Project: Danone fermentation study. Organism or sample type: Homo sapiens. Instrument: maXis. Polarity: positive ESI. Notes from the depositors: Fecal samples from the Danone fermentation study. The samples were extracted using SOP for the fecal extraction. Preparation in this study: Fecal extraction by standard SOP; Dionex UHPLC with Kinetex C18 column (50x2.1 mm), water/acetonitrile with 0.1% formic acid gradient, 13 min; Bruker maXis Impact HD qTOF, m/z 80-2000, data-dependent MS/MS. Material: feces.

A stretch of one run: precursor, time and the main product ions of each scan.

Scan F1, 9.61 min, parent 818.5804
>60%: [815.559 815.040]
25-60%: [816.063 818.586 816.562 764.189 817.064 764.523]
5-25%: [337.101 814.539 798.060 215.161 797.551 87.041 816.963 764.887 157.121 180.988]

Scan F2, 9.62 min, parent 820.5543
>60%: [820.559]
25-60%: [818.583 764.202]
5-25%: [818.079 765.209 764.523 817.068 157.124 117.091 87.041 798.061 816.076 175.134 337.099 764.862 816.573 99.080 818.655]

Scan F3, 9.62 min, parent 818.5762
>60%: [815.559]
25-60%: [816.062 816.572 818.576 815.049 764.860 764.525 99.078 814.541 764.193]
5-25%: [157.121 797.562 429.283 798.054 337.097 504.321 233.175 87.042]

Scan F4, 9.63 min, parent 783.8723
>60%: [783.873]
5-25%: [781.541 781.891 782.225 781.211 737.509 505.343 124.089 337.099 175.129 554.375 781.074 780.692 157.118 780.984 90.097 779.900 101.067]

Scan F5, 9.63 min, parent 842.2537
>60%: [842.251]
25-60%: [840.261 840.610]
5-25%: [839.922 117.090 838.607 554.375 409.268 305.872 583.391 87.044 783.882 612.426 496.328 670.459 795.562 337.104 583.910]

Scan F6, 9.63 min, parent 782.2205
>60%: [782.223 779.511 87.044]
25-60%: [204.126 81.029 780.568 779.886 337.103 157.109 445.260]
5-25%: [363.253 525.349 417.242 437.270 780.473 229.140 371.239 159.139]

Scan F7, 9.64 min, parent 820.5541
>60%: [820.554]
25-60%: [818.077 818.571]
5-25%: [764.530 764.203 99.079 157.120 816.570 798.049 817.638 233.172 175.132 101.094 764.866 117.088 817.564 765.192]
<5%: [215.163]

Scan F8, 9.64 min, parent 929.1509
>60%: [505.333 679.458 737.503 563.375]
25-60%: [621.420 795.549 117.089 926.690 853.598 907.620 81.029 87.041 738.505 157.101 796.547 233.173 389.250 926.164]

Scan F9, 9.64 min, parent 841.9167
>60%: [841.919]
25-60%: [840.268 839.932]
5-25%: [554.372 337.100 101.094 838.602 389.257 583.898 525.352 117.089 175.133 380.240 737.509 438.291 835.262 834.909 839.560]

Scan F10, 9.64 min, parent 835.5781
>60%: [835.575]
25-60%: [175.133]
5-25%: [157.121 409.268 505.337 438.287 525.355 833.101 117.089 115.075 389.266 554.370 833.596 679.458 583.403 81.069 554.869 186.125]

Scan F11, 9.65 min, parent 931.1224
>60%: [931.122 929.164]
25-60%: [928.647 928.144]
5-25%: [908.121 907.614 795.536 117.088 737.505 563.372 87.042 679.458 505.329]
<5%: [447.292 233.172 564.381 680.458 880.272]

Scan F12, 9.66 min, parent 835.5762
>60%: [835.576]
25-60%: [833.608 833.101 157.121]
5-25%: [175.133 87.042 117.087 233.171 99.078 496.830 583.391 438.292 795.544 641.938 783.535 496.328 305.871 467.311]

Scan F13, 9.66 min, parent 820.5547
>60%: [820.553]
25-60%: [818.576]
5-25%: [818.083 99.080 817.632 764.530 157.126 816.569 764.191 206.141 337.104 175.136 817.078 101.071 817.558 798.056 255.158 487.320]

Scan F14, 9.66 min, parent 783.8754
>60%: [783.871]
25-60%: [781.880]
5-25%: [781.547 782.212 781.210 87.042 175.133 779.881 200.119 445.235 737.506 117.084 337.104 525.349 244.170 88.044 101.093 763.004]

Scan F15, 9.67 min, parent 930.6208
>60%: [930.622]
25-60%: [928.643 928.146]
5-25%: [87.043 908.119 907.616]
<5%: [908.629 927.182 927.604 926.687 679.458 447.294 117.090 200.119 927.693 929.066 795.557 853.585]

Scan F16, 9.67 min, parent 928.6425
>60%: [87.042 928.644]
25-60%: [908.123 907.627 925.668 563.375 117.087]
5-25%: [908.624 621.411 679.465 505.327 81.029 88.047 795.537 737.499 926.701 338.119 175.133]

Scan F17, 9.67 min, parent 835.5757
>60%: [835.577]
5-25%: [175.134 833.605 117.091 157.123 467.308 525.841 795.539 438.292 496.326 833.107 641.425 108.086 737.494 115.075 505.335 305.872 87.041]

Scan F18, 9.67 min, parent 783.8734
>60%: [783.869]
25-60%: [782.223 781.877]
5-25%: [781.540 781.210 87.042 780.236 233.176 780.519 200.120 776.547 781.091 779.516 81.031 776.227 258.156 115.074 203.130]

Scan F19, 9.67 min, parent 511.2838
>60%: [142.937 509.505 282.281 254.247]
25-60%: [508.586]
5-25%: [299.307 283.279 253.261 271.272 281.291 509.576 511.283 255.254 509.259 226.224 509.370 310.312 508.327]

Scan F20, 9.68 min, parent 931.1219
>60%: [931.121]
25-60%: [928.647 928.141]
5-25%: [929.151 87.042]
<5%: [908.119 907.616 908.618 927.587 115.073 679.455 203.125 175.128 927.193 341.196 563.369 117.088 737.493]

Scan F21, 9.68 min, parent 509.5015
>60%: [509.505 142.936 254.247 282.277]
25-60%: [281.292 283.280]
5-25%: [253.264 271.272 310.316 255.251 300.309 299.300 172.073 254.210]
<5%: [507.280 81.067 337.093 506.354]

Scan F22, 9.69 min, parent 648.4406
>60%: [337.104]
25-60%: [648.443]
5-25%: [338.106 646.433]

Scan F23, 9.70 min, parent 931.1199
>60%: [931.121]
25-60%: [928.644 928.145 929.154]
5-25%: [87.042 908.116 907.617]
<5%: [908.620 81.031 929.591 117.091 927.202 796.545 145.083 927.599 203.121 505.325 927.631]

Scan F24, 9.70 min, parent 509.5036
>60%: [142.938 509.506 282.279]
25-60%: [254.248]
5-25%: [255.251 281.297 271.272 253.268 299.306 283.285 310.316]
<5%: [160.947 226.215]

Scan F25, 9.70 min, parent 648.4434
>60%: [337.104]
25-60%: [648.442]
5-25%: [338.104 646.791]

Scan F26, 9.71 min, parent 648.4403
>60%: [337.103 648.443]
5-25%: [338.106 117.089 646.799 186.121 254.955]
<5%: [175.131 646.466 81.029]

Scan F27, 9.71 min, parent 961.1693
>60%: [961.168]
5-25%: [958.691 959.663 958.191 959.188]
<5%: [87.040 957.662 117.090 115.074 958.607 337.106 737.490 958.769 796.541 795.547 911.629 505.333 563.383]

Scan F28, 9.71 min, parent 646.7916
>60%: [337.105]
5-25%: [186.123 117.089 305.870 608.426 206.144 175.133 247.829 338.110 231.943 236.946 389.248 255.162 99.078 254.961 438.295]
<5%: [505.324 629.425]

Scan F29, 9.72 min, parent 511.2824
>60%: [142.937]
25-60%: [254.248 282.278 509.503]
5-25%: [508.582 271.273 310.309 511.280 299.301 509.579 253.264 509.445]
<5%: [283.282 508.523 509.376 281.291 144.937 226.215]

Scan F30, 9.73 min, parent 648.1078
>60%: [648.109 337.104]
5-25%: [338.110 117.089 646.430]
<5%: [305.871 81.029 175.132 233.176 186.124 267.181 215.146 302.208]

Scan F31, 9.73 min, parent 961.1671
>60%: [961.169]
5-25%: [958.190 958.691 959.655 959.190]
<5%: [81.030 117.091 795.549 737.495 563.372 337.105 447.290 621.422 233.179 679.462 957.204 87.042 959.542]

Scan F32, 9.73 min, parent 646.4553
>60%: [337.104]
5-25%: [233.177 305.872 175.133 286.861 117.091 467.308 273.191 302.214 563.381 267.179 646.454 215.144 505.327 447.289 331.201 306.207 608.414]

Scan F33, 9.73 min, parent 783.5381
>60%: [783.535]
25-60%: [781.892]
5-25%: [781.540 781.212 175.130 87.042 200.118 467.306 780.590 117.090 186.124 737.504 325.216 389.257 206.141]
<5%: [780.256 305.871 780.552]

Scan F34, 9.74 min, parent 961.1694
>60%: [961.172]
5-25%: [958.192 958.695 959.187 959.658]
<5%: [117.090 957.182 737.509 679.458 957.669 563.378 958.282 337.104 244.166 911.627 621.421 175.135 957.299]

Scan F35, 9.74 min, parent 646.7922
>60%: [337.105]
5-25%: [117.090 175.131 447.293 215.147 389.258 157.122 244.164 254.957 325.224 186.121 247.828 505.337 99.077 563.374 228.816 371.245]
<5%: [496.828]

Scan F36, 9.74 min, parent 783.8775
>60%: [783.875]
25-60%: [781.881 782.225]
5-25%: [781.533 781.195 186.124 305.872 87.041 737.518]
<5%: [145.085 157.103 467.310 157.118 81.031 117.088 175.130 505.331 779.895]

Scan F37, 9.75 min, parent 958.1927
>60%: [958.187]
25-60%: [175.132 621.419]
5-25%: [737.500 117.087 679.464 302.213 679.451 389.249 87.046 955.718 447.293 853.589 956.211 680.466 619.397 157.117 372.244]

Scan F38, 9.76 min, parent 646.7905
>60%: [337.104]
5-25%: [117.089 244.164 247.828 267.174 273.188 646.787 175.130 389.248 186.125 563.377 215.147 331.221 306.203 409.268 254.954 291.219 305.874]

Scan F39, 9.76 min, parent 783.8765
>60%: [783.877]
5-25%: [782.219 781.884 781.204 781.544 554.376 99.080 737.504 87.043 117.088 496.328]
<5%: [409.267 115.073 175.133 467.811 101.093 186.124 267.172]

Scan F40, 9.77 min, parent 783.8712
>60%: [783.874]
5-25%: [782.221 781.886 781.205 781.537 233.173 117.091]
<5%: [776.549 87.042 496.329 438.287 115.074 99.078 737.516 780.576 267.177 175.134 383.260]

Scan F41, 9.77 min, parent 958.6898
>60%: [958.696]
25-60%: [679.472]
5-25%: [621.418 505.334 563.378 853.578 447.288 737.503 622.418 957.170 99.079 117.091 389.258 371.239 956.220 448.295 852.572 955.667]

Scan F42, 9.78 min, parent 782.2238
>60%: [782.219]
25-60%: [87.042 305.866 737.500 186.126 117.088 779.527 81.030 563.376 438.295]
5-25%: [175.132 621.413 115.075 325.222 99.079 233.173 554.379 447.302]

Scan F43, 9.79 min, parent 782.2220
>60%: [117.087 438.287 87.042 99.079 467.307 525.355 371.236 244.166 737.499 779.530]
25-60%: [389.253 554.874 409.270 780.554 157.122 621.419 679.463 467.803]

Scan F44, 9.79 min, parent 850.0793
>60%: [850.076]
25-60%: [847.599]
5-25%: [847.090 848.109 827.087 826.576 827.574 117.090 846.907 142.936 505.340 846.094 365.136 848.259 805.538 829.393 847.259]
<5%: [229.139]

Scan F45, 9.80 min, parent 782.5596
>60%: [782.557]
25-60%: [737.496 780.574 117.090 101.095 525.346 305.874]
5-25%: [467.310 496.334 554.373 363.913 175.132 87.042 563.376 779.892 383.260 779.505 233.171]

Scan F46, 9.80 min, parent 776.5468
>60%: [117.089 467.310]
25-60%: [305.868 87.041 267.172 737.503 233.176 409.265 101.095 447.295 505.337 99.079 438.281 175.136 679.456 215.157 389.259 496.333]

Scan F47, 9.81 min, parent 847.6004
>60%: [844.575 845.087]
25-60%: [847.589 844.065 845.594 843.561 157.122]
5-25%: [826.570 843.247 827.068 337.102 846.089 820.561 87.042 295.188 843.929 99.075 513.367]

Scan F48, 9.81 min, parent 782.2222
>60%: [782.222]
25-60%: [175.131]
5-25%: [621.419 780.227 779.512 438.285 117.089 87.044 496.831 780.579 738.502 409.263 679.460 325.219 81.029 554.370 780.537 305.869]

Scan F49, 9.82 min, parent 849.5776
>60%: [849.571]
25-60%: [847.102]
5-25%: [847.602 846.096 87.042 826.560 845.590 117.091 846.591 846.907 679.525 313.192 827.573]
<5%: [157.120 827.084 846.674 847.247 796.553]

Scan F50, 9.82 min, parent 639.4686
>60%: [117.090]
25-60%: [247.830 81.030 99.080 438.285 409.267 525.858 637.686 637.430 233.172 637.186 447.293 467.802 175.134 267.175 389.247 505.327 467.309]

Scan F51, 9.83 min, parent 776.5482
>60%: [117.090 233.177 99.079]
25-60%: [273.188 157.120 87.041 247.829 496.331 447.285 267.176 244.164 409.269 737.497 505.331 175.132 525.856 612.411 389.252]

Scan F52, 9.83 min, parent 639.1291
>60%: [438.293 389.250 637.178 447.286 637.436 267.180]
25-60%: [186.124 117.089 247.832 467.809 636.942 467.309 302.206 233.171 81.030 409.768 175.131 157.106]

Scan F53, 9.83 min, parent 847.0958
>60%: [845.080 843.561 842.925 844.565 844.054]
25-60%: [847.099 845.570 843.249 87.041]
5-25%: [322.220 845.390 826.560 142.933 157.124 679.471 175.133 843.086 799.041]

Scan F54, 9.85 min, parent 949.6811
>60%: [87.042 244.167 117.089 175.134]
25-60%: [101.096 233.175 737.502 273.187 853.587 795.541 302.206 203.126 99.078 331.229 157.120 679.464 447.298 563.379]

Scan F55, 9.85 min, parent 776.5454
>60%: [438.294 389.250 447.290 737.501 175.132 117.090 157.121]
25-60%: [467.306 99.079 409.264 233.179 244.162 612.409 505.334 215.146 525.350 554.381 496.327]

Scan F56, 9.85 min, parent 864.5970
>60%: [864.603]
25-60%: [860.914 862.118]
5-25%: [862.625 99.080 861.589 860.568 157.123 841.928 737.496 860.240 861.264 862.181 620.408 102.099 860.680 862.064 125.076]

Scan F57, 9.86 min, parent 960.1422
>60%: [960.144]
25-60%: [958.179 957.667]
5-25%: [957.167 87.042 937.139 936.649 853.585]
<5%: [621.418 563.373 679.458 956.199 117.088 795.543 737.501 99.080 447.290 911.630]

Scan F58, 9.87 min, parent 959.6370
>60%: [959.639]
25-60%: [957.664]
5-25%: [957.159 87.042 936.639 937.134 955.691]
<5%: [679.463 447.286 81.030 563.377 937.634 795.539 956.202 737.514 117.090 911.623 505.334]

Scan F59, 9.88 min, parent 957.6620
>60%: [957.667]
25-60%: [87.043 936.634 937.131 937.642]
5-25%: [679.456 117.090 955.695 563.371 447.289 737.490 911.632 621.424 955.191 954.699 417.243 853.593 796.547]

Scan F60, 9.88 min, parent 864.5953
>60%: [864.595]
5-25%: [860.921 861.246 861.600 860.554 862.126 862.623 842.603 784.215 862.671 842.232 117.089 87.039 115.073 233.180 737.477]
<5%: [244.171 215.144]

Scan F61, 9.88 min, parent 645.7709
>60%: [87.043 337.102 305.866 117.090 447.295 186.124]
25-60%: [247.829 267.175 99.079 286.861 313.206 175.131 389.247 81.028 331.221 438.284 157.119 505.331]

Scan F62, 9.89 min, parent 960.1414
>60%: [960.142]
25-60%: [957.164 958.176 957.663]
5-25%: [87.042 937.142]
<5%: [936.633 937.643 737.507 795.549 956.200 505.336 389.250 88.045 853.577 101.095 447.291 679.452]

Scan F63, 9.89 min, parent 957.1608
>60%: [957.159]
25-60%: [937.139 936.635 87.043]
5-25%: [937.643 737.500 795.540 203.128 563.370 955.171 954.678 853.595 233.169 505.333 117.089 679.457 912.631 938.157]

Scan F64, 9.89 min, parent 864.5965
>60%: [864.602]
25-60%: [860.903 860.579]
5-25%: [862.124 841.917 861.261 860.252 157.126 175.134 862.653 159.136 862.590 338.110 115.074 861.926 322.737 99.081 81.031]

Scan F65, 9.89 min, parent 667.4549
>60%: [667.457]
5-25%: [665.439 438.291 87.042 665.795 311.289 337.104 157.114 371.230 351.176 409.771 186.121 365.132 247.838 504.323 648.782 244.167 227.802]

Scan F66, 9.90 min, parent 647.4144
>60%: [337.101]
5-25%: [447.290 267.176 621.411 186.123 117.089 338.109 458.303 247.825 175.135 157.120 505.311 302.207 273.187 87.042 389.245 81.030 305.876]

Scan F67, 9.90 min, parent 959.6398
>60%: [959.641]
25-60%: [957.164 957.661]
5-25%: [87.042 937.140 936.632]
<5%: [937.673 955.704 795.541 737.502 956.209 679.460 117.092 621.411 955.188 563.378 200.124 264.184]

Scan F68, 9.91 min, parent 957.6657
>60%: [957.663 87.043]
25-60%: [937.128 936.640]
5-25%: [261.171 795.554 954.706 203.126 955.678 937.642 81.029 563.350 853.578 371.237 621.420 622.413 99.077 955.200]

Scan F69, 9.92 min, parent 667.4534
>60%: [667.458]
5-25%: [186.125 117.093 215.148 81.032]
<5%: [175.129 267.177 505.333 665.464 87.042 157.118 216.147 233.173 365.138 351.232 244.166 409.270 215.128]

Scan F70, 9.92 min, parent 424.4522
>60%: [424.452]
5-25%: [256.263 200.202]
<5%: [180.987 422.239 90.974 213.046 421.304 422.362 296.344 390.307 377.334 384.149 111.042 177.112 80.945 237.027 267.170]

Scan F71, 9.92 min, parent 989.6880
>60%: [989.690]
5-25%: [987.719 987.211 99.079 984.282 117.089 622.422 987.148 365.137 950.241 273.186 737.496 912.633 987.648]
<5%: [564.375 783.528 985.321 757.533]

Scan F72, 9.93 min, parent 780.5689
>60%: [117.091 175.134 467.307 438.787 525.351 641.435 737.508 157.121 563.375 505.329 438.291 554.369 679.458]
25-60%: [467.809 101.095 525.857 776.553 99.080]

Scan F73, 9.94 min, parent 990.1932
>60%: [990.189]
5-25%: [988.690 987.201 987.706 988.220 795.547 986.203]
<5%: [175.129 117.090 417.252 965.647 986.700 621.430 661.462 389.254 988.585 87.042 988.311]

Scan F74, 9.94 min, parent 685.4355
>60%: [685.431]
5-25%: [683.136 683.440 682.821 367.142 339.110 403.241 173.128 251.141 644.437 117.092 683.485 668.174 227.037 582.388]
<5%: [329.870 612.391 682.476]
